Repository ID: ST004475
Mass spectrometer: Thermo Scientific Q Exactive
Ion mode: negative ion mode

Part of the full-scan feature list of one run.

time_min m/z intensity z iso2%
4.55 269.964 4.7e4 - -
4.55 311.975 4.6e4 - -
4.57 118.970 4.4e4 - -
4.58 121.032 7.8e4 - -
4.58 288.014 6.6e4 - -
4.59 123.858 6.4e4 - -
4.60 86.025 3.7e4 - -
4.62 140.963 3.4e5 - -
4.62 125.855 4.5e4 - -
4.62 203.930 4.0e4 - -
4.62 132.819 3.6e4 - -
4.62 134.815 3.6e4 - -
4.65 141.070 3.4e5 - -
4.65 161.885 3.5e4 - -
4.66 123.946 6.2e4 - -
4.67 254.982 1.1e5 - -
4.67 197.808 3.9e4 - -
4.68 123.964 1.4e5 - -
4.68 116.112 1.3e5 - -
4.68 116.032 1.3e5 - -
4.68 168.013 1.0e5 - -
4.68 120.988 3.6e4 - -
4.69 310.091 2.0e5 - -
4.69 124.052 1.6e5 - -
4.69 302.155 7.4e4 - -
4.69 238.095 5.9e4 - -
4.70 118.970 3.4e4 - -
4.72 222.135 1.9e5 - -
4.72 181.917 3.8e4 - -
4.74 123.858 5.4e4 - -
4.74 134.816 3.9e4 - -
4.74 132.819 3.8e4 - -
4.75 103.024 5.6e4 - -
4.75 513.664 3.9e4 - -
4.75 204.970 3.5e4 - -
4.77 161.885 3.8e4 - -
4.80 182.921 3.1e5 - -
4.80 204.968 3.7e4 - -
4.84 167.016 5.8e4 - -
4.84 164.928 4.1e4 - -
4.84 299.069 4.0e4 - -
4.85 274.068 7.2e4 - -
4.85 118.970 3.7e4 - -
4.86 242.052 9.9e4 - -
4.86 246.056 8.1e4 - -
4.86 146.046 5.2e4 - -
4.86 292.079 3.9e4 - -
4.87 261.067 8.5e4 - -
4.87 247.946 5.5e4 - -
4.88 140.963 2.8e5 - -
4.89 103.025 5.1e4 - -
4.90 116.112 5.0e4 - -
4.91 148.906 1.9e5 - -
4.95 184.997 6.1e4 - -
4.95 123.859 5.2e4 - -
4.95 247.948 4.3e4 - -
4.95 125.855 3.9e4 - -
4.95 134.816 3.8e4 - -
4.95 132.819 3.7e4 - -
4.96 212.068 6.3e4 - -
4.97 141.071 3.1e5 - -
4.97 179.919 8.6e4 - -
4.98 152.047 5.5e4 - -
5.03 121.032 7.2e4 - -
5.03 183.992 3.9e4 - -
5.09 114.936 3.9e5 - -
5.09 140.963 2.9e5 - -
5.09 148.906 2.3e5 - -
5.09 156.027 5.4e4 - -
5.10 171.958 3.7e5 - -
5.11 173.956 1.5e5 - -
5.11 145.030 3.8e4 - -
5.11 180.034 3.5e4 - -
5.12 160.935 2.1e5 - -
5.12 179.056 1.3e5 - -
5.12 159.939 7.2e4 - -
5.12 213.150 6.3e4 - -
5.12 132.917 5.9e4 - -
5.12 247.102 5.7e4 - -
5.12 166.062 5.0e4 - -
5.12 204.970 4.9e4 - -
5.12 231.082 3.7e4 - -
5.13 141.071 3.1e5 - -
5.13 90.019 2.8e5 - -
5.13 244.094 1.3e5 - -
5.13 373.125 1.1e5 - -
5.13 123.947 8.6e4 - -
5.13 184.997 7.8e4 - -
5.13 185.158 7.5e4 - -
5.13 125.946 6.7e4 - -
5.13 134.916 5.8e4 - -
5.14 242.176 1.6e5 - -
5.14 210.076 7.1e4 - -
5.15 289.050 8.1e4 - -
5.15 100.031 7.3e4 - -
5.16 184.073 3.6e5 - -
5.16 247.068 2.3e5 - -
5.16 105.019 9.5e4 - -
5.16 381.150 7.6e4 - -
5.16 91.031 4.2e4 - -
5.17 211.073 2.9e5 - -
5.17 138.860 2.6e5 - -
5.17 131.035 2.1e5 - -
5.17 89.043 1.8e5 - -
5.17 565.229 1.6e5 - -
5.17 123.946 1.2e5 - -
5.17 250.076 1.1e5 - -
5.17 214.833 1.0e5 - -
5.17 377.146 7.8e4 - -
5.17 377.130 7.6e4 - -
5.17 83.049 7.3e4 - -
5.17 197.808 7.2e4 - -
5.17 187.072 6.5e4 - -
5.17 195.811 5.9e4 - -
5.17 222.046 5.7e4 - -
5.17 564.233 4.0e4 - -
5.17 249.069 3.7e4 - -
5.17 315.145 3.7e4 - -
5.18 136.052 3.1e5 - -
5.18 154.062 1.9e5 - -
5.18 88.004 1.3e5 - -
5.18 75.000 8.9e4 - -
5.18 131.045 7.1e4 - -
5.18 195.077 6.9e4 - -
5.18 349.082 4.0e4 - -
5.18 349.187 3.7e4 - -
5.19 371.160 3.1e5 - -
5.19 378.142 2.3e5 - -
5.19 327.100 1.8e5 - -
5.19 118.970 1.6e5 - -
5.19 220.049 1.5e5 - -
5.19 183.060 1.1e5 - -
5.19 409.103 5.6e4 - -
5.19 215.033 5.2e4 - -
5.19 132.013 4.6e4 - -
5.19 475.133 4.0e4 - -
5.19 271.119 3.6e4 - -
5.20 182.921 2.3e5 - -
5.20 215.092 1.7e5 - -
5.20 143.023 1.5e5 - -
5.20 113.025 1.2e5 - -
5.20 187.080 1.1e5 - -
5.20 267.079 8.5e4 - -
5.20 133.051 7.8e4 - -
5.20 239.077 5.2e4 - -
5.20 331.097 4.3e4 - -
5.21 140.964 4.0e5 - -
5.21 184.995 8.8e4 - -
5.21 134.815 7.8e4 - -
5.21 132.819 7.6e4 - -
5.21 219.037 5.1e4 - -
5.21 183.069 4.3e4 - -
5.21 128.901 3.9e4 - -
5.21 134.036 3.7e4 - -
5.21 220.948 3.5e4 - -
5.22 103.004 3.5e5 - -
5.22 158.939 2.3e5 - -
5.22 246.101 8.8e4 - -
5.22 126.903 7.9e4 - -
5.22 207.058 3.8e4 - -
5.23 212.835 1.4e5 - -
5.23 126.904 1.0e5 - -
5.23 116.035 9.4e4 - -
5.23 218.103 4.8e4 - -
5.23 192.958 4.6e4 - -
5.23 165.906 3.9e4 - -
5.25 130.051 7.6e4 - -
5.25 243.082 7.0e4 - -
5.25 84.022 4.1e4 - -
5.26 125.946 7.9e4 - -
5.26 125.855 7.1e4 - -
5.26 134.816 5.9e4 - -
5.26 267.999 3.8e4 - -
5.27 291.145 7.1e4 - -
5.28 134.916 7.3e4 - -
5.28 132.917 6.9e4 - -
5.28 77.015 4.6e4 - -
5.28 225.027 3.9e4 - -
5.28 100.023 3.7e4 - -
5.29 102.020 3.6e4 - -
5.30 159.869 1.3e5 - -
5.31 124.899 3.8e4 - -
5.32 116.935 2.5e5 - -
5.32 83.001 7.2e4 - -
5.32 145.087 6.2e4 - -
5.32 235.974 5.7e4 - -
5.33 94.972 1.3e5 - -
5.33 123.858 1.2e5 - -
5.33 125.854 9.0e4 - -
5.33 231.124 3.5e4 - -
5.34 251.071 2.2e5 - -
5.34 148.906 1.9e5 - -
5.34 157.871 1.5e5 - -
5.34 147.030 1.2e5 - -
5.34 102.056 6.4e4 - -
5.34 118.993 4.4e4 - -
5.34 125.018 3.8e4 - -
5.34 144.992 3.6e4 - -
5.35 137.905 1.0e5 - -
5.35 175.061 1.0e5 - -
